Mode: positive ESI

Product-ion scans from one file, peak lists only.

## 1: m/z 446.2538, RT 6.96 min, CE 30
201.7900 : 186
197.1735 : 214
159.0800 : 236
155.9492 : 209
154.9140 : 234
135.0804 : 390
133.1010 : 1000
119.0855 : 896
56.9790 : 184

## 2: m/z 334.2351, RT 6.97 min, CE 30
334.2347 : 1000
290.7655 : 72
239.1362 : 68
203.0132 : 83
194.1149 : 239
81.0189 : 112
70.0502 : 71
51.0196 : 68

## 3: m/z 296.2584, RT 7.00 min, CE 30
296.2574 : 567
279.2320 : 1000
261.2213 : 254
243.2104 : 236
223.0787 : 155
175.1483 : 181
135.1168 : 250
123.8410 : 160
123.1171 : 305
121.1013 : 201
119.0856 : 138
109.1014 : 428
95.0859 : 549
83.0861 : 230
81.0703 : 359
71.0497 : 526
69.0705 : 135
67.0550 : 341

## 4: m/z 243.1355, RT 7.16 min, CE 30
243.1355 : 1000
147.0257 : 51
112.0474 : 44
109.0923 : 52
89.1160 : 47
51.9006 : 46

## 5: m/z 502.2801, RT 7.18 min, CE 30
502.2784 : 47
457.2216 : 215
129.0545 : 44
119.0856 : 1000
111.0442 : 32

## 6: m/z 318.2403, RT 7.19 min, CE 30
318.2398 : 1000
282.0170 : 11
192.0312 : 11
179.1698 : 11
141.0680 : 12

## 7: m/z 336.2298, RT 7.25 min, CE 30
336.2287 : 1000
264.9520 : 144
243.1660 : 164
234.1462 : 853
233.0235 : 144
136.1294 : 155
110.0419 : 158

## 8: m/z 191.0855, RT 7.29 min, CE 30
191.0854 : 1000
182.1418 : 10
165.0702 : 13
138.8605 : 10
122.0449 : 10
115.8395 : 11
107.8915 : 11
68.0972 : 10
61.0584 : 9

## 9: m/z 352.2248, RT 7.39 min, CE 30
352.2243 : 1000
307.3485 : 277
298.3080 : 267
241.9210 : 318
224.9911 : 332
186.1493 : 293
125.9737 : 275
50.9323 : 261

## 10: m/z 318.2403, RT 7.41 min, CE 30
318.2401 : 1000
315.9883 : 16
229.8891 : 15
128.8482 : 16

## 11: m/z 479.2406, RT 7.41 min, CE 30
479.2401 : 1000
209.0716 : 16
146.8961 : 17
69.0719 : 17
60.0827 : 15
56.9229 : 15

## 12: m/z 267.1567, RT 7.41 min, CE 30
267.1567 : 1000
265.0075 : 132
227.9816 : 107
155.1359 : 104
98.9845 : 488
76.0217 : 101
70.9298 : 106
68.0444 : 105

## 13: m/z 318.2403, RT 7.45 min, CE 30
318.2402 : 1000
275.1688 : 43
218.8485 : 39
215.7870 : 34
177.9762 : 33
176.1716 : 32
172.0613 : 34
90.1203 : 38
74.9315 : 34
68.9658 : 40
64.9029 : 32
50.9677 : 32

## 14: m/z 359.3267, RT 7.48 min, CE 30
280.2634 : 1000
277.7284 : 252
258.0210 : 251
194.8604 : 272
112.0301 : 276
108.9327 : 249
95.0860 : 261
84.9762 : 221
83.0647 : 252
76.8965 : 232
66.0782 : 274

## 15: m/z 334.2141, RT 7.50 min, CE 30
334.2141 : 1000
327.3297 : 127
220.1863 : 132
212.1883 : 144
160.8701 : 152
135.8425 : 128
54.9047 : 130

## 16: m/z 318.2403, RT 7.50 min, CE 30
318.2399 : 1000

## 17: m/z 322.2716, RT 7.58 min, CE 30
322.2714 : 1000
311.0920 : 26
266.8471 : 25
108.0579 : 22

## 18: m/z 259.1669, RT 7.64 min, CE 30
259.1667 : 1000
235.8952 : 161
213.1478 : 191
207.8762 : 125
162.9663 : 104
149.9882 : 98
111.1171 : 253
90.9280 : 121
50.0797 : 102

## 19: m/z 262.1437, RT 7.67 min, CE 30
262.1438 : 1000
247.1202 : 39
149.1627 : 14
147.1871 : 15
107.9459 : 12
106.1135 : 12
105.0712 : 14
95.9673 : 13
93.8691 : 14
87.0554 : 13
68.0188 : 15
52.9359 : 13

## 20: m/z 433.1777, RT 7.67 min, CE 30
433.1777 : 45
119.0856 : 1000
91.0546 : 37

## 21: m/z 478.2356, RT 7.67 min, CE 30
478.2366 : 40
433.1771 : 306
209.2007 : 47
135.0803 : 53
119.0857 : 1000
81.9234 : 30

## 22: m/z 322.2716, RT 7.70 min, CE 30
322.2713 : 1000
302.2238 : 24
232.1015 : 24
225.9641 : 25
211.1942 : 30
151.8962 : 26
60.9559 : 26
55.9636 : 23

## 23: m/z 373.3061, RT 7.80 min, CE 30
224.1566 : 1000
218.0584 : 750
200.1628 : 714
170.0441 : 654
113.1064 : 701
110.1072 : 778
102.0740 : 721
87.0030 : 729
64.0275 : 656

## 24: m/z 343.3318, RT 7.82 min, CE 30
334.1646 : 178
304.2071 : 182
303.2418 : 175
298.2738 : 1000
130.0896 : 177
108.9666 : 179
93.9241 : 145

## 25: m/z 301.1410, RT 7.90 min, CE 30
301.1406 : 1000
170.9581 : 40
152.8672 : 37
128.1428 : 37
117.0907 : 32
72.9106 : 35

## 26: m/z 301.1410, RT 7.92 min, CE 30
301.1407 : 1000
271.7765 : 34
267.2892 : 33
227.9964 : 40
149.1526 : 32
121.8543 : 34
119.9642 : 36
119.9454 : 33
100.9837 : 33
95.9745 : 33
91.0274 : 36
76.0396 : 31

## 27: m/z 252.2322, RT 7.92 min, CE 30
252.2315 : 1000
235.2057 : 871
217.1952 : 886
160.9555 : 247
155.9748 : 336
151.1481 : 381
137.1324 : 318
135.1170 : 290
133.1015 : 278
123.1166 : 329
97.1017 : 328
95.0861 : 822
83.0860 : 330
81.0704 : 746
69.0705 : 313
67.0549 : 397
57.0704 : 295
55.0549 : 369

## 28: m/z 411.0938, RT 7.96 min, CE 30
411.0935 : 1000
353.0202 : 12
310.2637 : 11
242.0858 : 14
220.9289 : 12
212.7792 : 13
203.8927 : 13
127.9811 : 12
120.9486 : 11
111.1482 : 10
65.9473 : 11

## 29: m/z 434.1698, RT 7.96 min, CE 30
240.8305 : 829
209.2058 : 1000
200.0763 : 864
181.9173 : 723
83.0112 : 612
71.8984 : 646
60.9224 : 720
53.0306 : 649

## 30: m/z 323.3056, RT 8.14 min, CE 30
231.1157 : 997
216.8986 : 943
182.1275 : 1000
72.8795 : 885

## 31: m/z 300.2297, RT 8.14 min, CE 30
300.2297 : 1000
108.0489 : 33
102.0044 : 44
54.9537 : 34

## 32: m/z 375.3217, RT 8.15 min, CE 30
267.0899 : 979
161.9391 : 948
138.9258 : 936
122.9435 : 970
81.9186 : 928
59.0038 : 1000

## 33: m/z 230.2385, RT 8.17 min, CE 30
230.2389 : 1000
201.8688 : 32
181.7949 : 36
88.0763 : 66
61.0745 : 29

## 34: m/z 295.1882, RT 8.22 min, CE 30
295.1879 : 1000
289.8786 : 76
263.1008 : 71
232.2840 : 87
221.1176 : 141
108.9473 : 65
100.9848 : 73
98.9690 : 76
75.0659 : 68
57.0312 : 92

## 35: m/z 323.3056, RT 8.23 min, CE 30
271.9848 : 926
196.2164 : 1000
187.8708 : 943
148.0860 : 874
139.9080 : 774
135.9743 : 805
88.9297 : 769
61.0783 : 832

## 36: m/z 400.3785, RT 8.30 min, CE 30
400.3789 : 605
311.2939 : 1000
245.7493 : 80
160.0249 : 68
137.0818 : 79
104.8891 : 83
55.0035 : 79

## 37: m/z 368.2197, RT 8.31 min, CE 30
327.3088 : 737
255.7185 : 604
214.9301 : 770
214.1201 : 678
210.0897 : 718
187.7711 : 709
154.8759 : 685
138.0602 : 674
113.0598 : 844
96.9928 : 1000
72.0380 : 760
63.9026 : 723

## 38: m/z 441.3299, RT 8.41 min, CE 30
348.7229 : 234
340.7111 : 202
340.2095 : 1000
319.3102 : 112
177.1121 : 173
133.0860 : 465
124.0799 : 110
117.9086 : 102
89.0605 : 588
80.0552 : 157
68.0151 : 115
67.9586 : 114

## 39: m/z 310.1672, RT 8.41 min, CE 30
310.1679 : 437
268.1203 : 198
254.1048 : 65
226.0736 : 90
216.0526 : 96
212.0582 : 126
209.0841 : 114
202.0373 : 635
198.0422 : 292
188.0218 : 1000
184.0267 : 640
181.0524 : 63
176.0217 : 107
174.0061 : 823
172.0267 : 67
171.0312 : 80
170.0113 : 116
159.9906 : 89

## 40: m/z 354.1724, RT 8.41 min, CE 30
354.1730 : 522
326.1776 : 1000
324.1615 : 226
272.9959 : 40
261.2805 : 35
146.9739 : 50
137.8177 : 39
131.9745 : 39
128.9634 : 78
90.9484 : 60
89.9641 : 170
86.0702 : 34
72.9379 : 168
70.9134 : 37

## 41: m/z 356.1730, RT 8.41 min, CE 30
310.1681 : 1000
295.9225 : 149
293.3433 : 156
268.1214 : 219
240.7522 : 145
202.0372 : 561
198.0423 : 342
188.0218 : 778
184.0271 : 273
175.8848 : 194
174.0061 : 504
68.9407 : 158
50.0673 : 145

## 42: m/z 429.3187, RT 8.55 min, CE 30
429.3192 : 1000
316.9019 : 48
298.7347 : 46
219.8606 : 45
210.8185 : 43
173.0443 : 58
165.8711 : 46
143.0087 : 47
131.8418 : 55
122.1125 : 47
115.9456 : 51
69.0165 : 42
66.0478 : 40
56.9934 : 46

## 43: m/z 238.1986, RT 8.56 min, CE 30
233.1954 : 131
229.9559 : 145
215.1832 : 348
202.9616 : 127
191.2076 : 121
189.0601 : 127
165.1359 : 141
161.9204 : 120
153.1729 : 120
151.1150 : 210
133.1046 : 1000
124.8905 : 138
115.0940 : 480
91.0580 : 982
77.0423 : 285
76.1019 : 143
73.0475 : 454
59.0319 : 303

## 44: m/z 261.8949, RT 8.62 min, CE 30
222.1603 : 832
205.2152 : 790
196.1378 : 1000
158.8569 : 872
121.0870 : 988
61.0264 : 718
50.0264 : 822

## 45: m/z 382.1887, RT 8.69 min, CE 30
336.1830 : 1000
242.0688 : 48
238.0735 : 64
228.0533 : 75
224.0583 : 58
210.0786 : 34
210.0429 : 40
208.0271 : 34
202.0375 : 82
198.0430 : 35
188.0217 : 243
184.0270 : 78
183.0313 : 34
174.0061 : 197
172.0271 : 42
171.0318 : 37
158.0112 : 33
153.0214 : 36

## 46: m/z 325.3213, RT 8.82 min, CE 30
184.8884 : 1000
141.0835 : 896
125.9867 : 751
115.1505 : 772
68.0313 : 815
58.0705 : 725

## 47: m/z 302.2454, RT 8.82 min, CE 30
302.2452 : 1000
278.9018 : 65
259.7205 : 63
152.0181 : 52
130.1267 : 56
117.9457 : 57
68.8992 : 57

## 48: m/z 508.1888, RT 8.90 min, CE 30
407.6859 : 499
402.7216 : 484
391.9258 : 441
371.1001 : 842
361.6960 : 455
359.1006 : 486
347.8714 : 445
299.0612 : 746
254.2759 : 479
246.2196 : 445
227.0532 : 453
223.0635 : 811
209.2071 : 1000
174.8325 : 434
59.0708 : 381

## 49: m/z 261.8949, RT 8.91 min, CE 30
85.0120 : 961
73.9307 : 999
55.0656 : 1000

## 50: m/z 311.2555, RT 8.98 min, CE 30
311.2552 : 1000
288.7799 : 49
237.1123 : 106
209.1171 : 156
177.1281 : 60
138.0193 : 50
134.9213 : 57
110.1276 : 51
75.8728 : 50
68.9625 : 58
51.9114 : 48

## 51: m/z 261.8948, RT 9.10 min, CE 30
219.1256 : 894
209.9628 : 1000
97.0099 : 977
84.0771 : 991
57.0332 : 891
57.0004 : 903

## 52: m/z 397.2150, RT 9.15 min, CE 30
374.1989 : 159
356.1884 : 1000
339.7953 : 103
333.0062 : 107
332.9292 : 109
328.1935 : 194
326.1786 : 111
295.1586 : 102
148.1778 : 115
139.0025 : 104
112.1208 : 100
89.9642 : 157
72.9379 : 235
67.9838 : 97
62.9308 : 99

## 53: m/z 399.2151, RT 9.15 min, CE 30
376.1985 : 708
358.1885 : 534
334.3540 : 163
330.1930 : 294
323.7610 : 173
312.1835 : 486
256.1213 : 162
209.2061 : 250
209.0838 : 194
190.0373 : 432
188.0219 : 928
186.0423 : 581
176.0214 : 784
174.0060 : 1000
172.0267 : 703
162.0069 : 200
159.9908 : 187
158.0112 : 408

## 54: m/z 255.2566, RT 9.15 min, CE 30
252.2062 : 308
195.1385 : 357
113.9909 : 325
102.0918 : 520
88.0763 : 1000
83.0862 : 417
76.8761 : 355
74.9478 : 404
74.0607 : 353
71.0861 : 498
60.9341 : 257
57.0707 : 634

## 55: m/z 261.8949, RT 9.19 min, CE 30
185.9942 : 793
117.1196 : 786
76.0381 : 860
57.0845 : 683
57.0018 : 1000

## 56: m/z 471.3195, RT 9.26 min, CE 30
471.3198 : 1000
395.2622 : 28
323.1913 : 32
227.9765 : 31
189.8291 : 32
174.2225 : 28
154.1041 : 25

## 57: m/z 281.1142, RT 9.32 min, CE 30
247.2443 : 419
238.2163 : 313
184.1701 : 338
177.0077 : 292
140.1072 : 337
128.1069 : 343
126.0914 : 1000
121.1015 : 356
112.0759 : 592
97.1017 : 346
95.0863 : 448
86.0607 : 454
83.0862 : 888
81.0706 : 481
71.0861 : 455
69.0706 : 499
59.0373 : 808
57.0707 : 549

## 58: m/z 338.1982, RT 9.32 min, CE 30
338.1988 : 395
296.1526 : 91
216.0533 : 89
202.0374 : 629
198.0425 : 388
195.0679 : 100
188.0217 : 1000
184.0268 : 611
182.0108 : 95
181.0523 : 94
176.0220 : 130
174.0061 : 842
170.0113 : 183
159.9905 : 97
157.0160 : 95
147.9903 : 98
143.0002 : 85
131.0004 : 79

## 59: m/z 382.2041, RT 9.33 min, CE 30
382.2033 : 316
354.2086 : 1000
311.5291 : 94
303.4952 : 157
158.2632 : 89
146.9739 : 102
122.2538 : 101
121.1802 : 94
106.4838 : 109
95.6137 : 96
69.7944 : 85

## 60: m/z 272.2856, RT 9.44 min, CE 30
272.2858 : 1000
114.8651 : 20
104.0305 : 21
89.0797 : 54
88.0763 : 83
83.0177 : 20
58.0741 : 24
58.0659 : 22
57.0706 : 44
52.9067 : 19

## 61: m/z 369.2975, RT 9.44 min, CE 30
369.2977 : 1000
331.4013 : 22
308.3632 : 24
277.2843 : 24
249.0590 : 26
209.2085 : 25
208.0012 : 24
71.9199 : 21
57.0706 : 22

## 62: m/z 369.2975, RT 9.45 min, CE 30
369.2975 : 1000
348.8871 : 29
322.0540 : 34
226.8931 : 40
59.9295 : 29

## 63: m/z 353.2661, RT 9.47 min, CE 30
353.2662 : 1000
298.8183 : 17
217.1757 : 17
216.9227 : 15
204.7921 : 17
107.0531 : 15
60.0844 : 15

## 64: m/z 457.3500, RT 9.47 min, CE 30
457.3494 : 1000
441.7523 : 38
424.0627 : 31
365.3278 : 35
331.7237 : 38
330.2023 : 45
323.7445 : 33
299.1168 : 33
252.8761 : 37
210.8483 : 34
209.2051 : 48
184.8885 : 55
174.8023 : 35
152.8960 : 38
147.1674 : 38
119.9283 : 36
66.9028 : 31

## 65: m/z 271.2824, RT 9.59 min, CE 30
271.2823 : 1000
209.2079 : 33
207.8137 : 36
88.0762 : 69
68.9658 : 35
52.0149 : 33

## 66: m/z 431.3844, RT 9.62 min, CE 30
422.5114 : 802
407.7707 : 1000
352.0349 : 851
349.9347 : 762
209.2070 : 936
186.2271 : 846
171.8557 : 907
149.1505 : 882
81.0703 : 902

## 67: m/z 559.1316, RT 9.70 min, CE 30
559.1320 : 1000
454.7719 : 12
357.4220 : 9
354.2727 : 9
337.0559 : 11
297.9538 : 9
195.9368 : 10
159.1657 : 8
93.9971 : 9
73.0914 : 9

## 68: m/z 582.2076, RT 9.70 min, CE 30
479.2929 : 225
441.9283 : 178
371.1021 : 1000
355.0699 : 344
320.6682 : 200
299.0614 : 224
286.0029 : 149
285.0089 : 208
282.2788 : 434
208.7845 : 153
201.0997 : 152
177.8297 : 188
91.0578 : 154
73.9057 : 188
73.0474 : 240
68.9647 : 201
50.0723 : 186

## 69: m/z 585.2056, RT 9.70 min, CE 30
511.4792 : 636
443.0187 : 608
442.2115 : 790
424.0680 : 659
371.2261 : 1000
209.2012 : 712
202.7881 : 640
192.8904 : 588
133.0860 : 907
104.0351 : 653
89.0602 : 608
59.9913 : 506

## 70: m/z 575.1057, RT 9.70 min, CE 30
575.1039 : 1000
462.7314 : 293
354.7060 : 281
351.2703 : 306
305.0669 : 332
298.0823 : 285
287.1910 : 304
265.2372 : 296
244.9657 : 294
130.0007 : 256
115.9182 : 341

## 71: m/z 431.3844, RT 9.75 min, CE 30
386.6255 : 693
303.4951 : 1000
271.4203 : 688
262.9019 : 625
249.5340 : 715
244.4426 : 712
138.3185 : 569
99.4851 : 632
69.7724 : 529
58.8040 : 585

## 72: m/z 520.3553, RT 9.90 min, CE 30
520.3547 : 876
475.2984 : 374
434.2156 : 347
419.2359 : 496
384.8591 : 384
363.1715 : 1000
325.2628 : 373
307.1090 : 562
258.9722 : 367
251.0476 : 762
238.0075 : 388
180.9075 : 363
161.9116 : 411
138.1266 : 310
88.1055 : 301
74.0971 : 381

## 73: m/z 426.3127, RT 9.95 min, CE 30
370.2502 : 1000
355.2259 : 172
334.2701 : 63
314.1876 : 404
299.1645 : 263
278.3334 : 52
258.1244 : 123
243.1019 : 244
230.8200 : 51
199.9456 : 48
157.2027 : 50
108.0435 : 49
79.8901 : 46
74.9560 : 42
62.0562 : 51
58.9420 : 46

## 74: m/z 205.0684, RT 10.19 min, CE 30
205.0683 : 1000
131.9742 : 164
71.0605 : 101
57.0122 : 94
50.9038 : 87
